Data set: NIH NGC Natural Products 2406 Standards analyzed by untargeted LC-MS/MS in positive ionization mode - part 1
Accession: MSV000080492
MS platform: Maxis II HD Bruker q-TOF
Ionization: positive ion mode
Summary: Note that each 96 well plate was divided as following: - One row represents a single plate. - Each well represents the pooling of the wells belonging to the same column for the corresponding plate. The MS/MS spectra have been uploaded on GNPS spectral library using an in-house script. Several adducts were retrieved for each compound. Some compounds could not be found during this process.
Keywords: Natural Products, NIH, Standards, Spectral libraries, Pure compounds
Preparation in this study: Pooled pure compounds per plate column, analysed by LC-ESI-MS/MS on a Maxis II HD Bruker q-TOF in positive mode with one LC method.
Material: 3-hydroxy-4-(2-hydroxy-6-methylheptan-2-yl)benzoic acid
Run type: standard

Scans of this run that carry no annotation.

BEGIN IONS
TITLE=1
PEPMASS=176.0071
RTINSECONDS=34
146.005 15
136.998 3
125.009 7
120.964 3
120.002 4
119.951 3
116.004 19
107.000 3
104.015 29
103.981 5
100.980 4
97.994 9
95.998 4
95.008 100
86.002 20
79.018 3
76.997 19
END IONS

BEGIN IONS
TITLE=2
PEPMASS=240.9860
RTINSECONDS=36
230.033 4
164.104 12
119.974 4
105.138 5
105.068 100
104.981 3
103.054 11
85.025 6
79.011 6
END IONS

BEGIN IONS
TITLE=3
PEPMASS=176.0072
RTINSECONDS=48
125.136 3
125.009 50
118.947 6
116.004 54
107.000 10
104.014 56
98.984 5
96.004 7
95.008 100
88.903 5
86.999 24
86.003 41
77.988 9
76.999 11
END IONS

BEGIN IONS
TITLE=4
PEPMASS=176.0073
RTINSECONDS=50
170.998 3
154.964 4
146.005 22
125.008 10
118.942 4
116.918 4
116.004 50
115.895 4
109.957 6
107.001 8
104.010 20
97.996 4
95.997 5
95.008 100
88.000 6
86.993 23
86.003 35
80.075 4
80.020 4
78.992 4
77.987 5
76.996 21
END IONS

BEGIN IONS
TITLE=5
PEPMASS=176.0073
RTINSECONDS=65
147.009 4
146.007 12
138.976 5
136.959 2
125.011 2
119.919 4
118.990 5
116.006 20
107.988 4
107.001 4
104.013 8
103.980 3
102.949 2
95.997 4
95.009 100
86.993 14
86.004 52
77.988 8
76.997 12
76.986 7
END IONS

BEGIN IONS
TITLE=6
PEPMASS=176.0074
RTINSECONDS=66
146.005 5
139.961 4
137.003 5
134.977 3
125.012 8
120.002 3
116.005 33
114.019 4
106.999 13
105.016 4
104.015 23
99.006 6
97.999 6
97.003 5
95.998 8
95.009 100
89.998 4
86.993 8
86.034 6
86.004 33
81.988 6
77.987 8
77.000 11
END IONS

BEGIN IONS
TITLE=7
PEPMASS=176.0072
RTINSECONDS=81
146.009 9
128.022 4
126.009 4
125.010 7
121.900 3
116.995 3
116.006 63
113.021 5
109.984 2
104.013 22
100.023 3
97.995 6
95.008 100
92.961 3
86.993 12
86.084 4
86.003 27
77.975 3
76.997 3
69.988 3
END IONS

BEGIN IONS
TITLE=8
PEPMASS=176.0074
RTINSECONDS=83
146.007 13
136.999 5
125.011 31
118.027 4
116.136 4
116.006 47
107.001 6
104.015 35
96.005 9
95.009 100
94.989 6
89.040 3
86.994 15
86.003 46
78.027 7
76.998 4
END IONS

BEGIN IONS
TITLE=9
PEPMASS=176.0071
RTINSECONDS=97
146.007 5
125.012 13
116.971 4
116.007 31
115.970 4
104.125 2
104.014 26
103.976 3
102.953 2
98.989 3
95.998 8
95.008 100
86.991 7
86.003 38
85.929 2
77.000 13
END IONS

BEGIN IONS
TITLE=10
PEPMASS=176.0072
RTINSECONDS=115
146.008 4
137.005 3
129.009 4
125.010 9
120.961 2
118.951 4
117.998 5
116.005 25
109.988 2
108.997 4
105.012 2
104.013 31
97.996 2
97.008 4
96.958 2
96.011 3
95.098 3
95.009 100
86.990 6
86.002 31
76.996 8
END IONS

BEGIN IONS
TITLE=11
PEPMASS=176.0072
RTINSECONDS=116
146.010 13
137.002 5
125.011 6
124.993 3
117.027 3
116.996 7
116.005 18
109.987 2
108.010 6
107.986 3
106.999 5
104.013 21
100.983 2
97.995 3
96.000 7
95.130 3
95.008 100
86.994 11
86.003 67
82.967 3
77.983 5
76.998 7
72.991 3
END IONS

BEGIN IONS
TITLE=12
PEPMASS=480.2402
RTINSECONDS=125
441.041 6
394.031 7
393.120 12
341.098 6
338.067 9
331.178 13
324.164 6
314.141 6
302.167 12
274.062 12
264.049 9
258.045 13
236.031 6
221.085 10
219.029 8
201.033 11
189.098 6
182.077 12
169.123 54
157.089 10
151.111 100
133.099 23
133.056 17
123.117 7
110.104 7
109.103 49
85.027 7
79.050 7
END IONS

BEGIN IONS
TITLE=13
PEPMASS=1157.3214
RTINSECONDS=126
580.174 23
579.171 100
562.163 16
561.160 57
543.149 22
525.136 14
513.138 10
507.132 8
483.128 15
465.117 13
460.132 7
459.126 25
457.114 30
447.112 7
441.114 10
439.100 12
421.088 12
411.103 9
409.093 7
405.100 7
403.077 10
393.095 20
379.080 24
355.080 14
349.072 8
337.070 18
325.068 31
307.059 9
END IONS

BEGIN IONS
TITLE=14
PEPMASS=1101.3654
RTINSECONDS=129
580.173 23
579.171 100
562.167 26
561.157 67
543.150 27
525.141 18
513.140 10
507.123 9
495.128 12
483.133 24
459.134 30
457.108 29
441.121 17
439.099 20
423.108 15
421.093 14
409.092 12
405.091 9
403.084 8
393.098 26
391.086 11
379.079 14
375.082 8
355.079 17
351.087 11
337.072 33
325.071 42
295.055 11
END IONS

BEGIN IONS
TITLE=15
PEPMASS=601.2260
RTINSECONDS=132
495.103 8
370.655 9
343.156 10
332.156 16
331.154 100
313.142 32
287.125 22
285.113 29
281.111 14
267.102 9
266.092 11
255.101 26
253.120 25
253.089 16
227.115 11
207.101 7
192.073 7
191.096 7
189.090 20
174.071 7
167.088 11
165.089 8
163.075 19
161.064 15
151.073 62
149.067 10
137.060 21
79.022 38
END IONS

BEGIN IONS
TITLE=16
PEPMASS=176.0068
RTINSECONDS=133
146.007 15
137.004 4
116.004 55
115.077 2
107.993 4
107.001 22
106.938 3
104.010 18
96.002 14
95.008 100
89.998 4
86.996 9
86.046 3
86.003 77
85.934 5
82.097 3
77.989 9
76.997 8
71.985 5
END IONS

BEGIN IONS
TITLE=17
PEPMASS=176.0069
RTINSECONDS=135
146.005 3
127.005 3
125.012 4
118.000 3
117.000 6
116.005 31
113.020 3
108.995 4
105.010 3
104.040 2
104.013 34
99.004 3
97.002 7
96.006 3
95.992 3
95.119 2
95.009 100
94.988 2
86.993 15
86.976 2
86.004 43
79.018 4
78.976 2
77.989 2
76.997 9
END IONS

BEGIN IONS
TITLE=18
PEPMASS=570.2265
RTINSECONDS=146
538.170 6
511.691 11
457.121 4
439.104 17
421.091 12
412.077 6
403.155 5
317.089 4
299.100 12
294.134 10
259.102 19
239.089 9
232.107 7
231.978 11
231.103 86
190.060 15
189.054 100
188.994 6
174.099 5
147.045 6
131.049 26
120.084 8
106.040 7
END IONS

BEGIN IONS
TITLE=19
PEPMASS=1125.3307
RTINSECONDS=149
564.183 7
563.176 28
418.118 18
417.118 100
400.105 4
399.109 8
382.097 6
381.098 41
364.087 4
363.086 21
338.073 7
337.070 34
335.094 2
314.076 6
313.070 31
309.072 4
284.058 2
283.059 15
85.028 4
END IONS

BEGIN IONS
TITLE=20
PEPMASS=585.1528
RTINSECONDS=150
585.157 100
527.027 3
517.057 3
490.078 4
475.076 3
448.076 4
447.055 4
440.098 3
439.105 25
436.052 4
422.096 7
421.091 21
421.052 4
418.060 3
412.067 5
405.063 3
403.086 4
403.018 4
396.088 3
395.070 4
395.029 4
383.034 3
373.052 3
365.074 8
324.056 3
293.049 3
188.034 5
179.046 4
END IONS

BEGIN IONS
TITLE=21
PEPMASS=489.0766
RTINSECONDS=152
489.081 34
448.074 20
447.072 82
429.076 3
407.056 3
406.066 23
405.062 100
387.054 4
386.043 3
376.058 5
375.988 3
370.157 2
361.366 3
359.047 3
358.039 6
321.065 2
296.081 3
295.058 6
264.107 3
254.063 3
253.052 23
253.003 3
252.038 3
190.992 3
153.016 9
145.053 2
132.053 3
125.027 2
END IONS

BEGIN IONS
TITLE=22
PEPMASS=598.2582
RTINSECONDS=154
565.018 8
519.483 16
444.005 14
371.040 12
313.100 9
312.056 10
311.222 7
311.117 8
299.053 11
273.115 10
262.075 10
259.108 13
241.090 9
232.106 21
231.101 62
203.067 25
201.050 10
199.038 9
190.059 18
189.108 11
189.054 100
185.016 9
175.041 10
161.066 12
159.043 20
154.987 10
153.020 9
136.975 11
END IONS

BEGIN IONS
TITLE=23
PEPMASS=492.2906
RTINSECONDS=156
475.292 3
474.283 24
456.078 4
420.238 10
402.227 28
392.206 5
384.214 13
374.195 6
364.219 5
346.203 6
334.172 6
316.151 4
306.170 17
290.172 13
288.156 13
236.092 7
222.113 4
212.088 4
210.077 4
207.089 4
201.123 3
183.087 31
182.081 100
169.071 4
168.063 20
140.071 6
123.081 15
95.046 4
END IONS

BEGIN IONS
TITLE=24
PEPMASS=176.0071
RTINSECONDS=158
155.940 3
155.012 4
146.006 7
126.016 5
125.010 8
117.008 7
116.123 4
116.005 23
106.998 9
104.013 34
97.002 3
96.001 14
95.009 100
87.999 8
87.925 3
86.995 12
86.004 54
79.055 4
77.983 4
76.996 13
72.991 4
END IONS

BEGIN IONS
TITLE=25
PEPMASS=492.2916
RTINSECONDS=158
492.296 21
475.301 6
475.089 3
474.284 4
455.070 4
403.237 3
402.226 8
392.208 3
374.191 6
356.186 5
342.208 3
313.104 3
308.191 4
306.170 5
290.188 5
213.097 9
212.091 100
207.089 4
197.067 9
196.091 4
184.092 3
183.087 7
182.079 41
169.073 8
168.065 23
151.063 4
107.088 3
79.053 4
END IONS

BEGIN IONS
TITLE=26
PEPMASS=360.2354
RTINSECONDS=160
289.181 20
271.167 16
243.169 11
211.162 19
209.119 100
177.089 8
175.093 11
174.100 10
167.090 9
160.128 9
159.043 8
158.109 8
157.084 9
155.088 10
151.113 38
149.096 20
141.067 8
135.079 19
133.100 31
131.051 9
127.069 9
121.099 8
105.070 15
95.085 9
93.069 20
91.052 28
83.084 24
79.052 8
END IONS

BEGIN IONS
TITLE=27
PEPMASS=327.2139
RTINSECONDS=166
292.204 9
289.728 9
273.185 25
213.164 24
199.114 11
189.163 11
187.146 11
171.118 26
159.118 22
149.133 23
147.117 19
145.102 17
143.085 17
135.075 10
133.101 13
131.084 46
129.055 100
119.084 21
117.070 14
112.050 9
111.043 94
107.086 9
107.051 10
105.069 18
105.046 23
93.066 25
91.053 56
87.040 13
END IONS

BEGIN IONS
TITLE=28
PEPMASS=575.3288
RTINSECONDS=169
300.166 15
299.161 100
227.103 13
END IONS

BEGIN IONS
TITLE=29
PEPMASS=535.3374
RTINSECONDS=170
517.325 11
487.320 9
445.286 12
433.275 18
327.209 12
325.196 13
282.136 8
271.169 29
237.131 8
224.156 11
213.124 23
199.145 12
195.111 14
187.107 11
185.134 8
185.095 17
183.116 28
171.115 73
169.101 100
161.096 36
159.117 34
157.100 36
156.093 9
155.088 12
145.100 37
143.087 26
131.083 28
105.070 18
END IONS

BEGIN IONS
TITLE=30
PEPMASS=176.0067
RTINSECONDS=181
170.998 2
146.006 4
138.973 2
134.978 3
125.841 3
125.010 16
124.990 4
119.952 3
118.949 6
116.006 34
108.067 4
104.014 35
102.941 3
96.999 2
95.999 7
95.008 100
94.977 4
86.991 6
86.049 6
86.003 72
78.014 3
77.995 4
76.998 16
END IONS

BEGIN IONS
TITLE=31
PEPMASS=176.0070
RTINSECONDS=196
146.008 8
137.008 3
125.008 6
116.007 26
107.004 4
104.014 38
97.997 5
96.007 9
95.009 100
88.081 4
87.998 9
86.993 11
86.004 47
81.067 3
80.983 3
77.986 6
76.997 18
72.990 6
END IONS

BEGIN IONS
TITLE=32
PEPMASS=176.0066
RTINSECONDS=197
156.983 9
146.006 35
125.010 29
119.999 9
116.146 6
116.091 5
116.007 42
108.993 14
104.060 3
104.012 25
99.009 10
96.009 8
95.989 17
95.010 100
87.004 15
86.990 18
86.002 24
81.052 5
END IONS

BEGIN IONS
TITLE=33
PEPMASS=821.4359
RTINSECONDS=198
575.255 2
573.263 3
571.257 2
555.293 4
341.128 5
308.159 9
307.152 58
290.143 13
289.141 100
271.128 5
257.034 2
249.150 3
165.055 12
151.040 7
121.065 2
END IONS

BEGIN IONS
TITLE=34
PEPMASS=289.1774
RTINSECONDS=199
257.155 26
247.174 22
239.146 100
224.112 17
221.133 60
206.106 66
198.139 30
197.132 80
195.116 29
191.086 22
183.115 26
182.105 21
181.101 64
180.092 23
179.094 20
170.070 17
169.099 25
167.084 42
166.076 63
165.067 65
159.082 19
155.084 34
153.066 17
143.085 44
141.071 24
131.082 20
129.067 28
117.076 20
END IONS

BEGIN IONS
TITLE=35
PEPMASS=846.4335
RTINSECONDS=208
811.580 3
433.272 2
416.219 13
415.210 65
415.160 4
377.114 2
281.138 7
263.126 3
147.062 9
136.974 2
136.083 7
135.080 69
129.057 10
120.090 11
119.085 100
119.058 4
107.085 16
87.043 3
END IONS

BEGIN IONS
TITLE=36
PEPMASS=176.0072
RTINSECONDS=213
146.006 17
125.011 18
122.930 2
120.966 4
116.005 44
109.023 6
107.000 13
104.013 17
99.005 4
97.995 15
96.001 7
95.009 100
94.896 3
86.989 21
86.001 24
79.019 5
77.989 4
77.036 5
76.996 3
END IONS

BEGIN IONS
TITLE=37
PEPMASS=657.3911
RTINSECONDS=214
657.400 100
654.928 5
641.395 2
640.707 3
639.393 3
614.417 3
596.396 5
562.253 3
518.414 3
511.336 6
483.182 3
476.393 3
351.169 3
350.168 3
349.197 25
331.110 3
326.277 5
314.172 4
242.087 2
195.058 5
193.127 6
145.104 11
133.095 4
END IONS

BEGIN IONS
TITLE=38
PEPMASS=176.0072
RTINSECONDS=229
138.980 3
125.010 6
117.998 2
116.005 17
113.018 5
110.996 4
107.991 2
104.012 27
100.982 3
98.985 3
97.005 3
96.000 4
95.008 100
87.995 3
86.993 13
86.005 14
79.957 3
78.078 2
76.998 12
END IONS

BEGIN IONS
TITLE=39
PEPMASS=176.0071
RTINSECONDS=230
147.001 5
146.033 4
146.006 17
126.002 5
125.010 5
120.962 7
116.004 22
109.067 11
108.030 8
108.012 5
107.000 23
104.013 36
95.997 6
95.009 100
94.872 4
91.965 8
86.992 12
86.003 55
78.987 8
77.986 6
69.984 5
END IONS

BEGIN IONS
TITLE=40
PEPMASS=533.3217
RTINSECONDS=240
515.083 4
258.152 7
257.153 49
240.151 5
239.145 20
224.120 7
221.133 14
215.142 5
206.110 8
198.142 12
197.135 37
195.118 6
187.109 8
182.106 8
181.100 22
171.115 7
171.084 4
160.118 14
159.116 100
157.101 17
155.088 5
154.079 7
145.062 4
144.093 12
143.087 8
131.084 5
129.072 7
105.069 7
END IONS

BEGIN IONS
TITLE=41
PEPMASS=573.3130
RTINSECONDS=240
558.668 13
556.464 5
556.311 12
555.315 13
502.266 34
502.157 7
501.264 100
501.032 4
495.163 5
485.266 6
484.261 29
483.258 58
430.200 10
429.206 39
425.201 5
297.157 9
288.120 6
279.124 7
239.142 6
197.128 12
185.095 9
171.115 4
159.116 10
142.077 7
END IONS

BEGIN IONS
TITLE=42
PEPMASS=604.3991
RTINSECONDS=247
604.403 92
588.385 21
587.376 55
461.238 14
461.207 13
329.194 10
291.230 61
279.147 14
247.204 32
235.124 16
221.130 8
219.130 11
209.115 20
193.120 8
191.140 11
191.092 7
175.095 35
163.106 11
147.078 26
135.080 15
133.084 9
131.069 12
131.045 8
121.063 39
107.048 9
104.042 11
103.039 100
87.044 25
END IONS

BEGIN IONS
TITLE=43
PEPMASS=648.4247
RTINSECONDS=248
648.432 100
632.405 21
631.406 15
573.401 10
292.233 8
291.230 45
283.154 6
273.223 9
253.137 9
251.144 8
247.204 48
235.117 12
191.092 13
177.113 8
175.095 8
165.090 8
148.067 6
147.113 6
147.067 24
133.087 20
121.107 7
121.064 49
103.039 91
97.101 10
89.056 16
87.044 15
85.100 9
70.035 6
END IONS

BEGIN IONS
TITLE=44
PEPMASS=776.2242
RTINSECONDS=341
503.106 19
446.123 13
445.123 29
429.088 30
372.103 28
371.099 62
360.029 16
359.026 40
357.074 11
356.068 20
355.071 93
342.995 9
341.022 13
300.061 11
299.062 100
286.011 18
285.006 36
281.051 29
266.996 18
226.045 8
225.042 58
224.064 10
223.064 32
207.033 9
167.056 17
149.045 16
91.056 29
73.046 19
END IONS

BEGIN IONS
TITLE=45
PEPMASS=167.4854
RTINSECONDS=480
165.947 4
156.025 9
155.025 19
143.916 7
138.993 8
138.014 8
122.981 8
119.004 13
111.003 8
109.071 5
109.010 11
108.016 20
102.997 9
102.978 11
101.997 41
100.999 20
100.981 11
100.002 100
99.981 13
93.992 9
92.990 18
91.986 8
88.009 13
84.956 11
78.000 10
END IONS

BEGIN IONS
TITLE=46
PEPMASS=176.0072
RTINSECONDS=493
146.009 6
137.003 4
131.849 6
125.012 16
120.962 5
118.995 3
116.994 4
116.004 27
109.987 6
108.997 6
107.990 3
107.001 5
104.014 43
103.965 6
99.010 7
98.077 3
97.997 5
96.007 10
95.009 100
87.998 4
86.994 6
86.003 33
76.996 15
END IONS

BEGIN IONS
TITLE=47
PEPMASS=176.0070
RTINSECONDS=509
146.005 10
138.930 2
137.005 4
125.011 12
117.996 3
116.004 7
107.989 3
107.085 4
104.013 13
102.952 3
100.984 3
96.998 11
96.000 3
95.009 100
92.008 3
86.990 5
86.004 21
76.998 6
END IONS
